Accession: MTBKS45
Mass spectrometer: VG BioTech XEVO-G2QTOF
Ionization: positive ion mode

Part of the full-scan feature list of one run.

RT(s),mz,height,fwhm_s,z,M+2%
434,139.987,6.2e2,1,-,-
434,171.150,4.0e2,5,-,-
435,141.985,4.4e2,4,-,-
435,110.522,4.1e2,1,-,-
435,186.984,5.4e2,1,-,-
435,110.524,3.9e2,1,-,-
435,89.504,7.5e2,0,-,-
435,140.995,3.7e2,1,-,-
436,154.990,6.1e2,4,-,-
436,186.982,4.9e2,1,-,-
436,110.522,4.1e2,4,-,-
436,201.976,3.3e2,3,-,-
438,156.991,3.5e2,2,-,-
438,169.979,7.1e2,3,-,-
439,91.505,4.2e2,0,-,-
439,182.964,3.4e2,3,-,-
439,241.883,5.2e2,1,-,-
439,214.089,3.4e2,1,-,-
440,171.149,4.4e2,2,-,-
440,186.982,4.1e2,3,-,-
440,214.091,4.7e2,2,-,-
440,935.525,3.6e2,1,1,-
440,159.963,3.7e2,4,-,-
440,241.886,3.4e2,2,-,-
441,140.997,5.4e2,2,-,-
441,936.121,3.3e2,1,-,-
441,102.129,4.1e2,2,-,-
441,935.926,3.4e2,1,-,-
441,111.985,3.4e2,3,-,-
441,182.963,3.4e2,1,-,-
441,156.966,5.7e2,0,-,-
442,128.950,5.5e2,1,-,-
442,169.976,6.0e2,1,-,-
442,99.514,3.6e2,2,-,-
443,141.982,3.6e2,1,-,-
443,90.504,7.4e2,0,-,-
443,111.985,3.6e2,1,-,-
443,945.520,3.6e2,1,-,-
443,110.523,3.8e2,4,-,-
443,140.996,5.1e2,2,-,-
443,143.961,4.1e2,1,-,-
444,182.964,4.2e2,1,-,-
444,91.501,4.0e2,1,-,-
444,96.960,4.6e2,1,-,-
444,241.884,3.9e2,3,-,-
444,99.513,3.4e2,1,-,-
445,137.989,5.3e2,4,-,-
445,158.003,4.5e2,1,-,-
445,141.984,3.6e2,3,-,-
445,171.993,5.7e2,2,-,-
445,199.989,5.3e2,4,-,-
445,171.150,3.6e2,2,-,-
445,228.269,8.4e2,3,-,-
445,186.983,4.8e2,4,-,-
446,116.070,6.9e2,3,-,-
447,91.503,5.4e2,1,-,-
447,102.128,4.0e2,2,-,-
447,171.152,3.5e2,2,-,-
447,169.981,4.1e2,1,-,-
447,113.964,5.0e2,3,1,-
447,110.523,3.7e2,2,-,-
448,159.964,3.3e2,2,-,-
449,137.988,4.7e2,3,-,-
449,109.022,4.1e2,0,-,-
449,113.017,5.0e2,2,-,-
449,158.002,4.1e2,2,-,-
449,102.129,4.1e2,3,-,-
449,112.520,6.5e2,1,-,-
450,156.991,4.1e2,2,-,-
450,90.504,5.2e2,1,-,-
450,110.521,4.4e2,2,-,-
450,171.149,4.4e2,4,-,-
450,110.523,4.1e2,1,-,-
451,137.988,5.7e2,1,-,-
451,159.964,3.3e2,2,-,-
451,141.983,4.0e2,3,-,-
451,182.964,4.5e2,1,-,-
452,158.004,3.6e2,2,-,-
452,90.510,4.2e2,1,-,-
452,223.991,3.4e2,1,-,-
452,156.967,3.8e2,1,-,-
452,98.512,3.7e2,3,-,-
452,110.523,4.8e2,1,-,-
453,186.981,4.4e2,4,-,-
453,154.991,5.4e2,3,-,-
453,241.884,4.2e2,2,-,-
454,169.977,7.4e2,3,-,-
454,241.888,4.7e2,1,1,-
454,165.982,3.8e2,1,-,-
454,186.980,5.1e2,1,-,-
454,171.994,4.6e2,4,-,-
454,110.522,3.9e2,1,-,-
455,171.150,4.3e2,2,-,-
455,90.508,6.3e2,1,-,-
455,199.989,5.2e2,6,-,-
456,140.998,3.6e2,1,-,-
456,182.963,3.6e2,1,-,-
456,241.884,4.1e2,1,-,-
456,182.982,4.1e2,1,-,-
456,91.504,4.8e2,1,-,-
456,98.513,3.9e2,1,-,-
456,113.018,5.6e2,3,-,-
456,140.996,4.5e2,3,-,-
457,110.525,3.8e2,1,-,-
457,284.911,4.4e2,1,-,-
457,158.004,3.5e2,2,-,-
457,201.976,3.6e2,1,-,-
458,141.983,4.6e2,5,-,-
458,91.504,4.8e2,3,-,-
459,186.982,5.2e2,1,-,-
459,98.513,4.1e2,2,-,-
459,96.961,3.4e2,1,-,-
459,171.148,3.6e2,3,-,-
460,140.998,3.9e2,1,-,-
460,258.885,3.8e2,0,-,-
460,182.984,7.2e2,1,-,-
460,112.520,4.9e2,1,-,-
460,284.909,3.5e2,1,-,-
460,110.521,4.2e2,1,-,-
461,182.964,3.5e2,2,-,-
461,111.524,7.2e2,1,-,-
461,98.513,5.1e2,2,-,-
461,141.985,4.0e2,1,-,-
461,245.080,4.9e2,1,-,-
461,91.501,3.5e2,0,-,-
463,182.958,3.4e2,1,-,-
463,171.995,4.5e2,1,-,-
463,178.059,7.9e2,5,-,-
463,150.027,7.3e2,3,-,-
463,140.995,5.1e2,2,-,-
463,171.993,4.6e2,3,-,-
464,282.910,3.7e2,2,-,-
464,91.504,4.4e2,1,-,-
464,156.991,3.7e2,2,-,-
464,181.039,4.0e2,1,-,-
465,98.513,4.0e2,1,-,-
465,199.987,3.3e2,1,-,-
465,141.984,5.3e2,3,-,-
465,110.523,4.5e2,1,-,-
465,223.989,3.6e2,3,-,-
465,223.098,3.7e2,2,-,-
465,113.018,6.2e2,3,-,-
466,96.962,3.4e2,2,-,-
466,113.964,5.5e2,1,-,-
466,140.997,3.7e2,2,-,-
466,156.991,3.5e2,4,-,-
466,154.991,6.7e2,3,-,-
466,158.003,3.4e2,2,-,-
467,199.988,5.2e2,2,-,-
467,143.958,3.3e2,3,-,-
467,490.285,6.6e2,2,-,-
467,284.913,3.5e2,3,-,-
468,116.071,7.4e2,10,-,-
468,131.533,3.8e2,2,-,-
470,90.502,6.7e2,3,-,-
470,186.982,4.7e2,5,-,-
470,182.986,8.2e2,14,-,-
470,158.947,3.4e2,1,-,-
470,140.997,3.6e2,1,-,-
470,241.886,3.4e2,5,-,-
470,102.129,3.8e2,1,-,-
470,143.960,3.7e2,1,-,-
471,158.003,3.7e2,2,-,-
471,182.966,3.7e2,2,1,-
471,199.989,4.6e2,5,-,-
471,490.297,4.1e2,1,-,-
471,182.963,3.6e2,1,-,-
472,113.017,5.5e2,2,-,-
472,177.055,3.4e2,1,-,-
472,98.514,3.4e2,1,-,-
472,241.882,3.3e2,1,-,-
472,171.994,3.9e2,2,-,-
473,91.503,4.4e2,2,-,-
473,241.883,3.3e2,1,-,-
473,113.019,5.6e2,1,-,-
473,171.150,4.6e2,1,-,-
473,186.982,5.7e2,3,-,-
473,158.004,4.1e2,1,-,-
473,110.522,3.6e2,2,-,-
474,141.959,7.4e2,9,1,28
474,182.962,3.6e2,3,-,-
474,158.001,3.7e2,1,-,-
474,169.976,3.4e2,1,-,-
475,158.004,3.3e2,1,-,-
475,171.150,4.1e2,1,-,-
475,91.501,5.0e2,1,-,-
476,143.958,4.7e2,1,-,-
476,241.882,4.3e2,1,-,-
477,241.886,4.1e2,1,-,-
477,102.131,3.6e2,1,-,-
477,199.988,4.6e2,3,-,-
477,110.521,4.3e2,2,-,-
477,241.882,3.3e2,1,-,-
478,90.509,6.0e2,1,-,-
478,171.151,3.5e2,2,-,-
478,284.912,3.4e2,1,-,-
478,90.504,8.3e2,1,-,-
478,491.298,5.7e2,2,-,-
478,141.961,5.4e2,1,-,-
479,223.990,3.9e2,2,-,-
